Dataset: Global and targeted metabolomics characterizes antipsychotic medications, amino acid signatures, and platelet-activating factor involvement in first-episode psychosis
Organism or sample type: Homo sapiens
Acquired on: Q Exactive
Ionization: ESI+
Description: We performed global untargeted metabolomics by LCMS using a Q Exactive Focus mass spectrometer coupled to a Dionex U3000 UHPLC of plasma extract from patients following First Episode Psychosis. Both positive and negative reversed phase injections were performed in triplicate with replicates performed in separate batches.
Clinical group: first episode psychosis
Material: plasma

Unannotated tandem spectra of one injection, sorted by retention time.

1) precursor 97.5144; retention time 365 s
Very strong (over 70%): 56.9651 | Medium (10 to 30%): 55.9347	72.9372 | Weak (up to 10%): 90.9477

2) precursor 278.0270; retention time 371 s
Very strong (over 70%): 56.9651 | Strong (30 to 70%): 231.9952	250.0060 | Medium (10 to 30%): 255.0115 | Weak (up to 10%): 55.9348	73.9914	91.9242	178.0622	236.0720	273.0207

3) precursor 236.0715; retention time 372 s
Very strong (over 70%): 56.9651 | Strong (30 to 70%): 231.9950 | Medium (10 to 30%): 55.9347	236.0715 | Weak (up to 10%): 51.8984	95.9824	114.9887

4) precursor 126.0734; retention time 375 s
Very strong (over 70%): 56.9651	84.9597 | Strong (30 to 70%): 93.0368 | Medium (10 to 30%): 71.9519	102.9704 | Weak (up to 10%): 75.0261	79.0211	120.9808	126.0736

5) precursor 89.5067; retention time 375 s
Very strong (over 70%): 56.9651 | Medium (10 to 30%): 55.9347	72.9372 | Weak (up to 10%): 66.4165

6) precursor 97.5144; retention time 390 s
Very strong (over 70%): 56.9651 | Medium (10 to 30%): 55.9347	72.9372 | Weak (up to 10%): 90.9477

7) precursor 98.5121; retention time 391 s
Very strong (over 70%): 56.9651 | Medium (10 to 30%): 55.9348	72.9371 | Weak (up to 10%): 60.0201	60.9865	89.0200	94.8827

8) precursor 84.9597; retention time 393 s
Very strong (over 70%): 56.9651 | Medium (10 to 30%): 71.9521	84.9597 | Weak (up to 10%): 60.0595

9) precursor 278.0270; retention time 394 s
Very strong (over 70%): 56.9651 | Strong (30 to 70%): 231.9952	250.0057 | Medium (10 to 30%): 236.0715	255.0112 | Weak (up to 10%): 55.9347	73.9915	74.9754	149.0235	213.9846	232.9990	237.0744	251.0089	273.0220

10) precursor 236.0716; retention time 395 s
Very strong (over 70%): 56.9651 | Strong (30 to 70%): 55.9347 | Medium (10 to 30%): 231.9957	236.0710 | Weak (up to 10%): 73.9914	86.0022	195.9134	215.2160	225.8712

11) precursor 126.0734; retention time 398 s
Very strong (over 70%): 56.9651	84.9597 | Strong (30 to 70%): 93.0367 | Medium (10 to 30%): 71.9520	102.9702 | Weak (up to 10%): 75.0262	79.0209	120.9808

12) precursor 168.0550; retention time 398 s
Very strong (over 70%): 56.9651 | Strong (30 to 70%): 84.9597 | Medium (10 to 30%): 57.0702 | Weak (up to 10%): 50.0156	81.0009	91.0574	93.0368	102.9703	149.0453	168.0578

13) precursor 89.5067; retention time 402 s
Very strong (over 70%): 56.9651 | Medium (10 to 30%): 55.9348	72.9372 | Weak (up to 10%): 55.0642	62.0720	63.0791

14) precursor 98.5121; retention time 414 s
Very strong (over 70%): 56.9651 | Medium (10 to 30%): 55.9347	72.9372 | Weak (up to 10%): 57.1526

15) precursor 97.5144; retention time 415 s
Very strong (over 70%): 56.9651 | Medium (10 to 30%): 55.9347	72.9372 | Weak (up to 10%): 90.9477

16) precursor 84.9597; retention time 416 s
Very strong (over 70%): 56.9651 | Medium (10 to 30%): 71.9520	84.9597 | Weak (up to 10%): 53.0027	78.1095

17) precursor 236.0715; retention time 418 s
Very strong (over 70%): 56.9651 | Medium (10 to 30%): 55.9346	231.9947 | Weak (up to 10%): 70.9993	71.0162	73.9915	78.8694	79.9534	91.9224	236.0734

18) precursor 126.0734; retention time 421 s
Very strong (over 70%): 56.9651	84.9597 | Medium (10 to 30%): 71.9520	93.0367	102.9703 | Weak (up to 10%): 120.9808

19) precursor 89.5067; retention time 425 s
Very strong (over 70%): 56.9651 | Medium (10 to 30%): 55.9348	72.9373 | Weak (up to 10%): 57.9352

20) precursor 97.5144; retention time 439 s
Very strong (over 70%): 56.9651 | Medium (10 to 30%): 55.9347	72.9373 | Weak (up to 10%): 90.9476

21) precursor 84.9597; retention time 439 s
Very strong (over 70%): 56.9651 | Medium (10 to 30%): 71.9520	84.9598 | Weak (up to 10%): 51.0476	76.0631

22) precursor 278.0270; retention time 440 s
Very strong (over 70%): 56.9651 | Strong (30 to 70%): 231.9951	250.0058 | Medium (10 to 30%): 236.0718	255.0110 | Weak (up to 10%): 55.9348	73.9914	74.9754	92.0020	213.9837	232.9984	237.0750	251.0060	273.0226

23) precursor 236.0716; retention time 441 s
Very strong (over 70%): 56.9651 | Medium (10 to 30%): 55.9348	231.9948	236.0712 | Weak (up to 10%): 80.0927

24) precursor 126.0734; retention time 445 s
Very strong (over 70%): 56.9651 | Strong (30 to 70%): 84.9597 | Medium (10 to 30%): 71.9520	102.9703	120.9808 | Weak (up to 10%): 93.0368

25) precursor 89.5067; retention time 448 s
Very strong (over 70%): 56.9651 | Strong (30 to 70%): 55.9348	72.9372 | Weak (up to 10%): 57.9353

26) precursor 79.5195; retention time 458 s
Very strong (over 70%): 56.9651 | Strong (30 to 70%): 53.0025 | Weak (up to 10%): 52.1391	63.5527	63.9979	67.2239	73.6775	74.6391

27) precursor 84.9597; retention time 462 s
Very strong (over 70%): 56.9651 | Medium (10 to 30%): 71.9519	84.9599 | Weak (up to 10%): 53.0025

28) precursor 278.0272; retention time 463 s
Very strong (over 70%): 56.9651 | Strong (30 to 70%): 231.9952	250.0059 | Medium (10 to 30%): 236.0718	255.0114 | Weak (up to 10%): 55.9348	73.9914	74.9754	92.9858	213.9845	232.9985	237.0756	251.0082	273.0218

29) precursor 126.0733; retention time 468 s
Very strong (over 70%): 56.9651 | Strong (30 to 70%): 84.9597 | Medium (10 to 30%): 71.9520	102.9703	120.9808 | Weak (up to 10%): 93.0366

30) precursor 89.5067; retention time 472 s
Very strong (over 70%): 56.9651 | Strong (30 to 70%): 55.9347	72.9372 | Weak (up to 10%): 69.1826

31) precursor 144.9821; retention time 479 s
Very strong (over 70%): 62.9293 | Strong (30 to 70%): 56.9651	84.9597	121.9661 | Medium (10 to 30%): 88.0759	97.0077	122.0192 | Weak (up to 10%): 58.0656	60.0446	71.0493	99.1293	102.9702	112.0152	120.9806

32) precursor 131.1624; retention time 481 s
Very strong (over 70%): 72.9372	131.1623 | Strong (30 to 70%): 55.9348 | Medium (10 to 30%): 53.0025	57.9351	60.0563	68.0100	74.9381	89.0548	90.9476	97.0076	103.9008	108.0047	113.9113

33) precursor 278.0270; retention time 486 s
Very strong (over 70%): 56.9651 | Strong (30 to 70%): 231.9949	250.0059 | Weak (up to 10%): 51.0234	73.9914	183.1225	198.0691	213.9845	217.9920	222.2135	236.0717	255.0105	273.0213

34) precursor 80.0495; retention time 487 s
Very strong (over 70%): 56.9651 | Strong (30 to 70%): 53.0025 | Medium (10 to 30%): 80.0494 | Weak (up to 10%): 57.8595	65.5322	78.3748

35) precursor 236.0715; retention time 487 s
Very strong (over 70%): 56.9651 | Strong (30 to 70%): 231.9952 | Weak (up to 10%): 55.9347	62.0762	73.9912	92.0306	236.0715

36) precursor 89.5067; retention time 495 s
Very strong (over 70%): 56.9651 | Strong (30 to 70%): 55.9347 | Medium (10 to 30%): 72.9371 | Weak (up to 10%): 57.9350

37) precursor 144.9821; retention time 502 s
Very strong (over 70%): 62.9293 | Strong (30 to 70%): 56.9651	121.9661 | Medium (10 to 30%): 84.9597	97.0078	122.0191 | Weak (up to 10%): 53.0025	57.0703	57.9351	58.0654	88.0754	102.9699	120.9809	127.8729

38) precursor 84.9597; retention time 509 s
Very strong (over 70%): 56.9651 | Medium (10 to 30%): 71.9519	84.9596 | Weak (up to 10%): 53.0026	59.0485

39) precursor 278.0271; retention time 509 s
Very strong (over 70%): 56.9651 | Strong (30 to 70%): 231.9951	250.0057 | Weak (up to 10%): 73.9913	92.0025	213.9822	236.0705	255.0115	273.0215

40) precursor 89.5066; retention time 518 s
Very strong (over 70%): 56.9651 | Strong (30 to 70%): 55.9348	72.9373 | Weak (up to 10%): 67.1913	68.7415	69.4854	74.3699	76.5255	83.2399

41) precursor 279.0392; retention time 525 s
Very strong (over 70%): 56.9651 | Strong (30 to 70%): 250.0053 | Medium (10 to 30%): 231.9958	279.0399 | Weak (up to 10%): 179.0700	233.0000

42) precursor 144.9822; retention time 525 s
Very strong (over 70%): 62.9293 | Strong (30 to 70%): 121.9661 | Medium (10 to 30%): 56.9651	84.9597	97.0077	122.0193 | Weak (up to 10%): 53.0026	57.9352	58.0657	71.9519	88.0757	102.9702	120.9813

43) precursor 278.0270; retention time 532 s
Very strong (over 70%): 56.9651 | Strong (30 to 70%): 231.9954	250.0055 | Weak (up to 10%): 72.9369	73.9913	168.8307	172.0988	213.9851	236.0726	237.0748	255.0101	273.0217

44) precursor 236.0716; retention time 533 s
Very strong (over 70%): 56.9651 | Strong (30 to 70%): 231.9956 | Medium (10 to 30%): 73.9913 | Weak (up to 10%): 53.0027	55.0550	55.0741	55.9347	77.9840	91.9225	103.0014	111.0342	126.0885	213.9223	236.0712

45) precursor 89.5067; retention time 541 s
Very strong (over 70%): 56.9651 | Strong (30 to 70%): 55.9347	72.9372 | Weak (up to 10%): 57.9351

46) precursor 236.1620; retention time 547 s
Very strong (over 70%): 56.9651 | Medium (10 to 30%): 231.9956	236.1613 | Weak (up to 10%): 55.9348	59.9231	73.9914	79.0541	88.9633	196.1694

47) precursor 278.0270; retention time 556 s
Very strong (over 70%): 56.9651 | Strong (30 to 70%): 231.9955	250.0054 | Weak (up to 10%): 73.9913	108.9909	172.0294	213.9837	236.0714	255.0110	273.0235	274.1400

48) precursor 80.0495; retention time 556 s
Very strong (over 70%): 56.9651 | Strong (30 to 70%): 53.0026 | Medium (10 to 30%): 80.0496 | Weak (up to 10%): 50.9328

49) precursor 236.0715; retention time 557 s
Very strong (over 70%): 56.9651 | Medium (10 to 30%): 231.9952 | Weak (up to 10%): 51.0233	55.9348	57.0701	73.9913	147.1956	196.1691	236.0718

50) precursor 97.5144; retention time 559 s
Very strong (over 70%): 56.9651 | Medium (10 to 30%): 55.9348	72.9370 | Weak (up to 10%): 90.9477

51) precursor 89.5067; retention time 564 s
Very strong (over 70%): 56.9651 | Strong (30 to 70%): 55.9347 | Medium (10 to 30%): 72.9372 | Weak (up to 10%): 57.9351

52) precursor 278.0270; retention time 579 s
Very strong (over 70%): 56.9651 | Strong (30 to 70%): 231.9948	250.0056 | Medium (10 to 30%): 236.0717 | Weak (up to 10%): 55.9349	66.9691	73.9916	86.9071	191.9454	207.1169	255.0114	273.0204

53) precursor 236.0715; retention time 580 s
Very strong (over 70%): 56.9651 | Strong (30 to 70%): 231.9949 | Weak (up to 10%): 55.9348	57.0701	67.0778	73.9913	74.9304	81.0697	166.0174	196.1700	236.0724

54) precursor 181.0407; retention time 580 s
Very strong (over 70%): 56.9651 | Strong (30 to 70%): 93.0366 | Medium (10 to 30%): 57.9351	91.0573 | Weak (up to 10%): 50.0156	51.0234	54.9378	55.0547	55.9458	62.9897	67.0545	133.1708	170.9636	174.9844

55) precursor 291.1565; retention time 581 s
Very strong (over 70%): 291.1573 | Medium (10 to 30%): 56.9651 | Weak (up to 10%): 70.0549	77.9403	140.9203	238.1097

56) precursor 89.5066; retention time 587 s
Very strong (over 70%): 56.9651 | Strong (30 to 70%): 55.9347 | Medium (10 to 30%): 72.9372 | Weak (up to 10%): 57.9352

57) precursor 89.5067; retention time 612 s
Very strong (over 70%): 56.9651 | Strong (30 to 70%): 55.9348 | Medium (10 to 30%): 57.9351	72.9371 | Weak (up to 10%): 57.9312

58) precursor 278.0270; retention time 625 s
Very strong (over 70%): 56.9651 | Strong (30 to 70%): 231.9950	250.0056 | Weak (up to 10%): 64.9122	73.9916	98.9194	236.0716	255.0109

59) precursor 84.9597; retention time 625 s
Very strong (over 70%): 56.9651 | Medium (10 to 30%): 71.9520	84.9597 | Weak (up to 10%): 53.0025

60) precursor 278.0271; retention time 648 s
Very strong (over 70%): 56.9651 | Strong (30 to 70%): 231.9947	250.0056 | Weak (up to 10%): 73.9915	213.9858	236.0710	251.0092	255.0110	273.0210

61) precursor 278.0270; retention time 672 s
Very strong (over 70%): 56.9651 | Strong (30 to 70%): 231.9947	250.0056 | Weak (up to 10%): 57.0703	73.9915	236.0720	255.0108	273.0218

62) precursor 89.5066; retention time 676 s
Very strong (over 70%): 56.9651 | Strong (30 to 70%): 55.9347	57.9351	72.9372 | Weak (up to 10%): 62.0487

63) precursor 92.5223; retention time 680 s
Very strong (over 70%): 59.9305 | Strong (30 to 70%): 52.0185 | Medium (10 to 30%): 60.9580	61.9280 | Weak (up to 10%): 56.9649	57.9449	62.9291	79.8973

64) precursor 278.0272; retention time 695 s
Very strong (over 70%): 56.9651 | Strong (30 to 70%): 231.9949	250.0056 | Weak (up to 10%): 73.9913	117.1467	236.0708	255.0111	260.9489	273.0228

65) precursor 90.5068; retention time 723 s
Very strong (over 70%): 56.9651 | Strong (30 to 70%): 57.9351 | Medium (10 to 30%): 55.9348	59.9306 | Weak (up to 10%): 55.0655	72.9375

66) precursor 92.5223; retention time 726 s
Very strong (over 70%): 59.9305 | Strong (30 to 70%): 52.0186 | Medium (10 to 30%): 61.9281 | Weak (up to 10%): 60.9310	60.9579	62.9294

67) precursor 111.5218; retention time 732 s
Very strong (over 70%): 57.9351 | Strong (30 to 70%): 59.9305 | Weak (up to 10%): 51.9394	52.9189	74.9378	106.8514

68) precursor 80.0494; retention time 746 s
Very strong (over 70%): 53.0026 | Strong (30 to 70%): 80.0495 | Medium (10 to 30%): 54.0341	56.9651

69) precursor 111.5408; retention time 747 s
Very strong (over 70%): 57.9352 | Strong (30 to 70%): 59.9305 | Weak (up to 10%): 57.6874	88.5120

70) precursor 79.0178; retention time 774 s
Very strong (over 70%): 53.0026 | Medium (10 to 30%): 56.9651	63.9980	79.0214 | Weak (up to 10%): 51.7004	53.0390	53.6933	53.9978	55.0182	56.3907	58.6562	61.0109	61.5482	72.2988

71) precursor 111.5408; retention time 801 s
Very strong (over 70%): 57.9351 | Strong (30 to 70%): 59.9305 | Weak (up to 10%): 50.5156	56.7880	57.4562	62.1392	77.9004	82.8340	89.2189

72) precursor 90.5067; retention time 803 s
Very strong (over 70%): 57.9351 | Strong (30 to 70%): 56.9651	59.9305 | Medium (10 to 30%): 55.9348 | Weak (up to 10%): 53.9980	56.0694	72.9372

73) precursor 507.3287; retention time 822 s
Very strong (over 70%): 507.3286 | Medium (10 to 30%): 86.0967 | Weak (up to 10%): 71.0728	104.1070	189.9382	205.9972	327.2419	329.0627

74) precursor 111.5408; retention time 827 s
Very strong (over 70%): 57.9351 | Strong (30 to 70%): 59.9305 | Weak (up to 10%): 51.6353	53.3959	56.0984	62.9776	76.2994	81.7933

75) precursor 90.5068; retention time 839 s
Very strong (over 70%): 57.9351 | Strong (30 to 70%): 56.9653 | Medium (10 to 30%): 59.9306 | Weak (up to 10%): 55.9348	65.0388	65.9964	72.9372	87.9656

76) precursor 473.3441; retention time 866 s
Very strong (over 70%): 473.3454 | Medium (10 to 30%): 91.9256 | Weak (up to 10%): 179.0569	214.1502	219.1762

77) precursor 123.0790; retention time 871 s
Very strong (over 70%): 56.9651 | Strong (30 to 70%): 82.0527 | Weak (up to 10%): 81.0451	83.0603	91.9213	91.9270	95.0495	103.9439

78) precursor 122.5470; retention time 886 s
Very strong (over 70%): 56.9651 | Medium (10 to 30%): 82.0526 | Weak (up to 10%): 50.0155	51.0233	53.0389	53.9977	54.0818	67.0547	79.0179	79.0543	81.0702	88.0232	91.9245	104.1001
